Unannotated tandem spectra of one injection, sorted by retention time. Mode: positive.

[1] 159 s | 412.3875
Intense, 30-100%: m/z 100.1118, 412.3895
Moderate, 5-30%: m/z 83.0866

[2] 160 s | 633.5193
Intense, 30-100%: m/z 633.5192
Moderate, 5-30%: m/z 59.0638, 513.1440
Faint, 0-5%: m/z 353.1999, 355.2094, 355.2280

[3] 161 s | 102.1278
Intense, 30-100%: m/z 102.1306
Moderate, 5-30%: m/z 60.0485, 60.0826
Faint, 0-5%: m/z 74.0972

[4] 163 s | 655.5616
Intense, 30-100%: m/z 638.3057, 655.5638
Moderate, 5-30%: m/z 59.0652, 526.1725, 526.1935, 581.2410, 582.2492, 638.3425

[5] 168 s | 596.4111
Intense, 30-100%: m/z 100.1159, 561.4741, 561.4993, 596.4180
Moderate, 5-30%: m/z 217.1864, 543.4608

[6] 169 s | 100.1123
Intense, 30-100%: m/z 55.0579, 83.0874, 100.1149

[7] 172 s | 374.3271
Intense, 30-100%: m/z 265.2519, 339.2847, 357.3035, 374.3257
Moderate, 5-30%: m/z 88.1149, 247.2324, 339.3055

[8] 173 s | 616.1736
Intense, 30-100%: m/z 616.1778
Moderate, 5-30%: m/z 281.2412, 282.2528, 317.2618, 318.2651, 557.1537
Faint, 0-5%: m/z 562.4869, 598.5128, 599.5362

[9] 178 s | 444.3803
Intense, 30-100%: m/z 444.3821
Moderate, 5-30%: m/z 59.0646
Faint, 0-5%: m/z 426.4094, 427.3746

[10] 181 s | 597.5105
Intense, 30-100%: m/z 165.0918, 429.3683, 544.4756, 561.4860, 562.4921
Moderate, 5-30%: m/z 165.0819, 419.3391, 579.5146

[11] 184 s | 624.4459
Intense, 30-100%: m/z 431.3867, 624.4424
Moderate, 5-30%: m/z 165.0917, 607.4161, 607.4361

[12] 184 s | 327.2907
Intense, 30-100%: m/z 98.9848, 174.9934, 251.0006
Moderate, 5-30%: m/z 80.9738, 100.1117, 152.0597, 215.0356, 233.0338

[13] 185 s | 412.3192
Intense, 30-100%: m/z 100.1094, 100.1223, 275.2590, 352.3089
Moderate, 5-30%: m/z 83.0860

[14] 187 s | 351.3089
Intense, 30-100%: m/z 351.3087
Faint, 0-5%: m/z 155.0756, 197.1237

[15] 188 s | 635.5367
Intense, 30-100%: m/z 329.2391, 635.5336
Moderate, 5-30%: m/z 184.0751, 355.2240

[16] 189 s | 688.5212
Intense, 30-100%: m/z 688.5126
Moderate, 5-30%: m/z 133.0837, 503.3110, 628.4728, 653.4654
Faint, 0-5%: m/z 100.1164

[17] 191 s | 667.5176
Intense, 30-100%: m/z 309.2058, 607.5013, 667.5203
Moderate, 5-30%: m/z 323.2299
Faint, 0-5%: m/z 323.2183, 383.2573

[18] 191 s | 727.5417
Intense, 30-100%: m/z 667.5156
Moderate, 5-30%: m/z 309.2083, 323.2251, 383.2486, 443.2643, 443.2845, 607.5046

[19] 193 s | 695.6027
Intense, 30-100%: m/z 351.3079, 580.5374, 635.4499, 695.5928
Moderate, 5-30%: m/z 351.1828, 635.4769, 637.4720

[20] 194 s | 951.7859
Intense, 30-100%: m/z 667.5104, 667.5480
Moderate, 5-30%: m/z 309.2085, 607.4979, 852.5455
Faint, 0-5%: m/z 607.4423

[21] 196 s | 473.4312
Intense, 30-100%: m/z 473.4295
Moderate, 5-30%: m/z 88.1125
Faint, 0-5%: m/z 88.1256

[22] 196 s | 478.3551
Intense, 30-100%: m/z 88.1142
Moderate, 5-30%: m/z 88.0798

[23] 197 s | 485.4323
Intense, 30-100%: m/z 485.4339
Moderate, 5-30%: m/z 100.1125
Faint, 0-5%: m/z 83.0886

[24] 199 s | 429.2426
Intense, 30-100%: m/z 429.2368
Moderate, 5-30%: m/z 368.9851
Faint, 0-5%: m/z 332.8615

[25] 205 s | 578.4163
Intense, 30-100%: m/z 578.4126
Moderate, 5-30%: m/z 124.9994, 414.2638, 560.4236, 560.4677
Faint, 0-5%: m/z 184.0774, 527.2186

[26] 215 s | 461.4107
Intense, 30-100%: m/z 461.4081
Moderate, 5-30%: m/z 388.3247
Faint, 0-5%: m/z 443.3494

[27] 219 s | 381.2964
Intense, 30-100%: m/z 381.2969
Moderate, 5-30%: m/z 172.9426, 214.9899, 260.9210, 260.9600, 320.9775, 321.0159
Faint, 0-5%: m/z 259.0000, 280.1980, 320.9997

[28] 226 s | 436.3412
Intense, 30-100%: m/z 279.1601, 436.3474
Moderate, 5-30%: m/z 391.2858
Faint, 0-5%: m/z 149.0275

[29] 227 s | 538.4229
Intense, 30-100%: m/z 538.4205
Moderate, 5-30%: m/z 341.0214
Faint, 0-5%: m/z 104.1060

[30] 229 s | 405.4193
Intense, 30-100%: m/z 405.4228
Moderate, 5-30%: m/z 123.1171, 256.9617, 322.2119

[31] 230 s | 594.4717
Intense, 30-100%: m/z 279.2317, 594.4717
Moderate, 5-30%: m/z 100.1131, 487.0427, 541.4634, 559.4535, 577.4824

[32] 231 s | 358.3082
Intense, 30-100%: m/z 341.0919, 358.3075
Moderate, 5-30%: m/z 229.0479, 256.9659
Faint, 0-5%: m/z 165.0731

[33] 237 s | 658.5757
Intense, 30-100%: m/z 598.4212, 658.5790
Moderate, 5-30%: m/z 100.1131, 268.1120, 317.1784, 318.1872, 319.2013, 597.4291, 620.4044
Faint, 0-5%: m/z 427.3040

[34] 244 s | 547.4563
Intense, 30-100%: m/z 530.4339
Moderate, 5-30%: m/z 456.3668, 512.4325, 530.4044

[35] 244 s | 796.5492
Intense, 30-100%: m/z 778.5355, 796.5421
Moderate, 5-30%: m/z 184.0710

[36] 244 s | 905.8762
Intense, 30-100%: m/z 888.3748
Moderate, 5-30%: m/z 886.3643, 887.3837, 889.3950, 905.8799
Faint, 0-5%: m/z 769.2993, 770.2956, 885.3774

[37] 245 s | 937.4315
Intense, 30-100%: m/z 885.3598, 886.3583
Moderate, 5-30%: m/z 885.3925
Faint, 0-5%: m/z 902.3975

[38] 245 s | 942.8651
Intense, 30-100%: m/z 885.3597, 904.3240, 904.8477

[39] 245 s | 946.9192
Intense, 30-100%: m/z 907.3569, 908.3399, 909.3260
Moderate, 5-30%: m/z 885.3560, 887.3897, 907.3312, 907.3737, 908.3776
Faint, 0-5%: m/z 908.3148, 909.3439

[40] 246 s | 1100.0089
Intense, 30-100%: m/z 885.3758, 907.3228, 907.3559
Moderate, 5-30%: m/z 391.2909, 886.3557, 887.3939, 1100.0194
Faint, 0-5%: m/z 888.4054

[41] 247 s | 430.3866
Intense, 30-100%: m/z 430.3910
Moderate, 5-30%: m/z 100.1119, 102.1280, 174.1516, 297.2789
Faint, 0-5%: m/z 88.1171

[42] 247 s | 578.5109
Intense, 30-100%: m/z 479.3742, 561.4869
Moderate, 5-30%: m/z 279.2430, 391.3163, 419.3549, 419.3646, 461.3654, 543.4809
Faint, 0-5%: m/z 265.1747, 279.1926

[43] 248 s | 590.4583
Intense, 30-100%: m/z 590.4592
Moderate, 5-30%: m/z 104.1073, 573.1829
Faint, 0-5%: m/z 86.0991, 166.0631

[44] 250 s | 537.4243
Intense, 30-100%: m/z 537.4313
Moderate, 5-30%: m/z 59.0629, 281.0536, 282.0487, 477.1950, 477.3214, 504.1180
Faint, 0-5%: m/z 147.0594, 337.1931, 416.0359

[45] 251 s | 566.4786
Intense, 30-100%: m/z 88.1140, 479.3739, 566.4751
Moderate, 5-30%: m/z 287.2541, 369.3501, 506.2250, 548.3630, 549.4824
Faint, 0-5%: m/z 133.0973, 233.2183

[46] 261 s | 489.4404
Intense, 30-100%: m/z 317.1068, 489.4399
Moderate, 5-30%: m/z 160.9860, 204.9819, 273.1155, 377.1379, 416.3461
Faint, 0-5%: m/z 297.0302, 377.1166

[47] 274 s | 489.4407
Intense, 30-100%: m/z 489.4421
Moderate, 5-30%: m/z 317.1068, 416.3508
Faint, 0-5%: m/z 123.1200, 160.9908, 204.9806, 273.1147, 317.1178, 350.3083, 472.3434

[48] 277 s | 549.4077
Intense, 30-100%: m/z 489.2546, 549.4003
Moderate, 5-30%: m/z 145.0936, 187.1474, 204.9749, 317.1015, 317.1193, 335.1289

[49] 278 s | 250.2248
Intense, 30-100%: m/z 124.0980, 166.1362, 208.1795
Moderate, 5-30%: m/z 84.0826

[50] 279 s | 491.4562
Intense, 30-100%: m/z 100.1147, 491.4559
Moderate, 5-30%: m/z 101.1146, 418.3727
Faint, 0-5%: m/z 83.0888, 391.2707, 392.2826

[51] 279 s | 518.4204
Intense, 30-100%: m/z 100.1128, 445.3779

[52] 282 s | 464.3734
Intense, 30-100%: m/z 464.3790
Moderate, 5-30%: m/z 74.0977

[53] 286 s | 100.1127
Intense, 30-100%: m/z 55.0574, 83.0868, 100.1143
Moderate, 5-30%: m/z 53.0398

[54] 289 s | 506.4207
Intense, 30-100%: m/z 88.1147, 116.1344, 124.1171, 433.4114, 446.1624
Moderate, 5-30%: m/z 88.0745, 433.3835

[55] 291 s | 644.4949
Intense, 30-100%: m/z 644.4968
Moderate, 5-30%: m/z 459.2766, 627.4384
Faint, 0-5%: m/z 133.0834, 177.1150, 459.2972, 614.2523, 627.4861

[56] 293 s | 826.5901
Intense, 30-100%: m/z 808.5809, 826.5885
Moderate, 5-30%: m/z 184.0745
Faint, 0-5%: m/z 549.5011

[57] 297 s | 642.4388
Intense, 30-100%: m/z 625.4130, 642.4319
Moderate, 5-30%: m/z 105.0681
Faint, 0-5%: m/z 129.0586

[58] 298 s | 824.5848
Intense, 30-100%: m/z 806.5760, 824.5851
Moderate, 5-30%: m/z 184.0760, 806.5380

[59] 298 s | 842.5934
Intense, 30-100%: m/z 842.5914
Moderate, 5-30%: m/z 184.0756, 702.4494, 824.5853

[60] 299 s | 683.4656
Intense, 30-100%: m/z 683.4691
Moderate, 5-30%: m/z 59.0617, 545.2767, 623.3025
Faint, 0-5%: m/z 100.1131, 563.2849, 563.3073, 623.3345, 623.4605

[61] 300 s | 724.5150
Intense, 30-100%: m/z 724.5082
Moderate, 5-30%: m/z 100.1102, 184.0727
Faint, 0-5%: m/z 625.3986

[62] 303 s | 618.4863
Intense, 30-100%: m/z 618.4889
Moderate, 5-30%: m/z 618.1750, 618.3417, 618.4083, 618.4592
Faint, 0-5%: m/z 618.5294

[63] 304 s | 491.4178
Intense, 30-100%: m/z 100.1117, 101.1125
Moderate, 5-30%: m/z 83.0831

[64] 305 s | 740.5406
Intense, 30-100%: m/z 740.5425
Moderate, 5-30%: m/z 638.4619, 697.5156, 697.5436, 722.5114
Faint, 0-5%: m/z 698.5328

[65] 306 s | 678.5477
Intense, 30-100%: m/z 184.0726, 678.5562
Moderate, 5-30%: m/z 185.0780, 186.0850
Faint, 0-5%: m/z 86.1023, 185.0683, 186.0727

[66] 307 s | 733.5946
Intense, 30-100%: m/z 675.5420, 733.5927
Moderate, 5-30%: m/z 184.0737

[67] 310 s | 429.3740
Intense, 30-100%: m/z 165.0897, 429.3738

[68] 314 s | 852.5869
Intense, 30-100%: m/z 184.0736, 575.5020, 834.5691, 834.5990, 852.5936
Moderate, 5-30%: m/z 462.3925, 724.5442, 833.5983
Faint, 0-5%: m/z 125.0050

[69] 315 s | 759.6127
Intense, 30-100%: m/z 701.5590
Moderate, 5-30%: m/z 184.0730

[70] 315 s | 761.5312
Intense, 30-100%: m/z 703.5634, 761.5411
Moderate, 5-30%: m/z 184.0731, 184.0840, 540.4770, 680.4268, 702.5717, 723.5433, 731.5170

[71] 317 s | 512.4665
Intense, 30-100%: m/z 512.4716
Moderate, 5-30%: m/z 85.0315, 327.2028

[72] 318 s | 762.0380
Intense, 30-100%: m/z 184.0704, 703.5604, 723.5453, 762.0361
Moderate, 5-30%: m/z 185.0752, 473.2865, 540.4623, 724.5586, 732.0318

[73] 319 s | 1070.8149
Intense, 30-100%: m/z 1070.8009
Moderate, 5-30%: m/z 723.5332

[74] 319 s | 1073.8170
Intense, 30-100%: m/z 540.4720, 723.5209, 723.5477, 1073.8074
Moderate, 5-30%: m/z 664.4677

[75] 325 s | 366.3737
Intense, 30-100%: m/z 201.0442, 279.0924, 366.3766

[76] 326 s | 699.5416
Intense, 30-100%: m/z 640.4649, 699.5360
Moderate, 5-30%: m/z 184.0731

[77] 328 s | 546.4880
Intense, 30-100%: m/z 546.4955
Moderate, 5-30%: m/z 100.1111
Faint, 0-5%: m/z 83.0824

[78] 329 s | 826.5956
Intense, 30-100%: m/z 643.4685, 767.4600, 808.5828, 826.5945
Moderate, 5-30%: m/z 184.0738, 524.3271, 621.4961
Faint, 0-5%: m/z 146.9812, 768.5529, 807.5587

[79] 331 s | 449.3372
Intense, 30-100%: m/z 449.3359
Moderate, 5-30%: m/z 59.0615
Faint, 0-5%: m/z 59.0677

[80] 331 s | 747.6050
Intense, 30-100%: m/z 184.0753, 689.5615, 747.5986
Moderate, 5-30%: m/z 519.4993
Faint, 0-5%: m/z 689.5219

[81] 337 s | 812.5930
Intense, 30-100%: m/z 754.5409
Moderate, 5-30%: m/z 184.0739, 752.5259, 794.6019

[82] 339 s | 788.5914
Intense, 30-100%: m/z 730.5414, 788.5953
Moderate, 5-30%: m/z 184.0737

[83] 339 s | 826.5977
Intense, 30-100%: m/z 184.0722, 643.4664, 767.4598, 808.5842
Moderate, 5-30%: m/z 621.5031, 767.5261, 768.5534
Faint, 0-5%: m/z 741.5300

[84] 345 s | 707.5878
Intense, 30-100%: m/z 707.5860
Moderate, 5-30%: m/z 184.0740, 185.0763, 186.0773
Faint, 0-5%: m/z 124.9975, 187.0804

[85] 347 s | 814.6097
Intense, 30-100%: m/z 756.5510
Moderate, 5-30%: m/z 184.0735, 814.6028

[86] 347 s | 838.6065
Intense, 30-100%: m/z 780.5535
Moderate, 5-30%: m/z 184.0731, 838.6105

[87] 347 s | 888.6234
Intense, 30-100%: m/z 628.5433, 830.5707, 871.3796
Moderate, 5-30%: m/z 184.0707, 341.3024, 627.5282, 753.3080, 870.3824, 888.6242

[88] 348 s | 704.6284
Intense, 30-100%: m/z 184.0736
Moderate, 5-30%: m/z 185.0766
Faint, 0-5%: m/z 686.5667

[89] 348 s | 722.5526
Intense, 30-100%: m/z 722.5470
Moderate, 5-30%: m/z 280.2596, 520.5063
Faint, 0-5%: m/z 184.0725, 502.4669, 502.5075, 520.4893, 692.9896

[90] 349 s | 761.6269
Intense, 30-100%: m/z 703.5724
Moderate, 5-30%: m/z 184.0732, 761.6199

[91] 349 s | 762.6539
Intense, 30-100%: m/z 704.5777
Moderate, 5-30%: m/z 184.0742, 703.5750

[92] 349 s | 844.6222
Intense, 30-100%: m/z 844.6129
Moderate, 5-30%: m/z 264.2674, 502.5045, 756.5868, 757.5557, 785.4360
Faint, 0-5%: m/z 184.0709, 520.5223

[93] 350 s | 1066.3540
Intense, 30-100%: m/z 703.5721, 704.5793, 725.5542, 726.5671, 1066.3440
Moderate, 5-30%: m/z 184.0725, 666.4870, 667.4798, 715.0543
Faint, 0-5%: m/z 542.4933

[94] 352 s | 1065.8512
Intense, 30-100%: m/z 703.5800, 725.5606, 1065.8458
Moderate, 5-30%: m/z 184.0727, 542.4854, 666.4744, 726.5453

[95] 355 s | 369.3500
Intense, 30-100%: m/z 147.1212, 161.1348
Moderate, 5-30%: m/z 109.1017, 121.1050

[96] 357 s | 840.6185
Intense, 30-100%: m/z 782.5700
Moderate, 5-30%: m/z 184.0721, 840.6183

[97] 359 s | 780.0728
Intense, 30-100%: m/z 184.0729, 596.4714, 720.4614
Moderate, 5-30%: m/z 574.4812
Faint, 0-5%: m/z 721.4802

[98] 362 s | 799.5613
Intense, 30-100%: m/z 799.5649
Moderate, 5-30%: m/z 184.0723, 391.2818, 392.2863, 739.5757, 740.4760
Faint, 0-5%: m/z 391.3040, 616.5059, 680.4797, 778.5227

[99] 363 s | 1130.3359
Intense, 30-100%: m/z 725.5601, 727.5748, 751.5699, 752.5650, 1130.3275
Moderate, 5-30%: m/z 668.4998, 692.5020, 726.5612, 804.5378, 1126.7854

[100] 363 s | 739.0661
Intense, 30-100%: m/z 556.5052, 680.4882
Moderate, 5-30%: m/z 184.0711, 444.2142, 680.5004

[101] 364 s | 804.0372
Intense, 30-100%: m/z 184.0721, 413.2628, 444.2187, 621.4794, 745.4728, 745.5007, 745.5546, 782.5684, 783.5735
Moderate, 5-30%: m/z 783.5341

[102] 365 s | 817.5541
Intense, 30-100%: m/z 184.0768, 759.5760, 806.5522, 817.5571
Moderate, 5-30%: m/z 645.4877, 758.5831, 807.5906
Faint, 0-5%: m/z 185.0730

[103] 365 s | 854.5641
Intense, 30-100%: m/z 854.5598
Moderate, 5-30%: m/z 621.4904, 671.5093, 795.4830, 828.5358
Faint, 0-5%: m/z 671.4756

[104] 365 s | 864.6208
Intense, 30-100%: m/z 806.5721
Moderate, 5-30%: m/z 184.0723, 864.6235

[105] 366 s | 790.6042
Intense, 30-100%: m/z 184.0736, 732.5522
Moderate, 5-30%: m/z 649.5184
Faint, 0-5%: m/z 758.5613

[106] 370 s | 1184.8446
Intense, 30-100%: m/z 782.5652, 804.5564, 805.5612, 806.5697, 1184.8467
Moderate, 5-30%: m/z 745.4713, 780.5609, 781.5373, 783.5789, 828.5385

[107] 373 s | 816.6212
Intense, 30-100%: m/z 758.5679
Moderate, 5-30%: m/z 184.0736

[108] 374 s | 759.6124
Intense, 30-100%: m/z 184.0735, 185.0764
Moderate, 5-30%: m/z 125.0006
Faint, 0-5%: m/z 757.1523

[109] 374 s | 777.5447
Intense, 30-100%: m/z 777.5433
Moderate, 5-30%: m/z 184.0750, 478.3245, 502.3295, 649.4248
Faint, 0-5%: m/z 443.2551, 490.3058, 521.3055, 575.4946, 772.5115

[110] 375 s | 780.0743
Intense, 30-100%: m/z 184.0741, 597.4881, 721.4738, 758.5669, 759.5725
Moderate, 5-30%: m/z 575.4940, 760.5576, 760.5895

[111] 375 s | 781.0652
Intense, 30-100%: m/z 184.0737, 597.4869, 721.4763
Moderate, 5-30%: m/z 146.9816, 575.4965, 576.4994, 598.4846, 721.4538, 722.4788, 758.5725

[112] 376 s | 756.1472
Intense, 30-100%: m/z 184.0730
Moderate, 5-30%: m/z 124.9985

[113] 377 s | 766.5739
Intense, 30-100%: m/z 758.5660, 766.5665
Moderate, 5-30%: m/z 184.0738, 581.5398, 625.5148
Faint, 0-5%: m/z 580.5342

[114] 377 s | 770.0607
Intense, 30-100%: m/z 580.5380, 758.5728, 759.5789
Moderate, 5-30%: m/z 184.0723, 502.3238, 579.5347, 597.4855, 721.4883

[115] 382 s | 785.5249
Intense, 30-100%: m/z 184.0732
Moderate, 5-30%: m/z 185.0763

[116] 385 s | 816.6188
Intense, 30-100%: m/z 758.5686
Moderate, 5-30%: m/z 184.0744

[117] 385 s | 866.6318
Intense, 30-100%: m/z 808.5851, 866.6372
Moderate, 5-30%: m/z 184.0730

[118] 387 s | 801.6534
Intense, 30-100%: m/z 184.0730, 801.6490
Faint, 0-5%: m/z 463.3114, 772.5972, 783.6269, 784.5815

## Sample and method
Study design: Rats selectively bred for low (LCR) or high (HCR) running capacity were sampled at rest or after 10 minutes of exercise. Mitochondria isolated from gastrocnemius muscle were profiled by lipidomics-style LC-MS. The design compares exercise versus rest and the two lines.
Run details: method: positive mode; run type: pooled QC
Data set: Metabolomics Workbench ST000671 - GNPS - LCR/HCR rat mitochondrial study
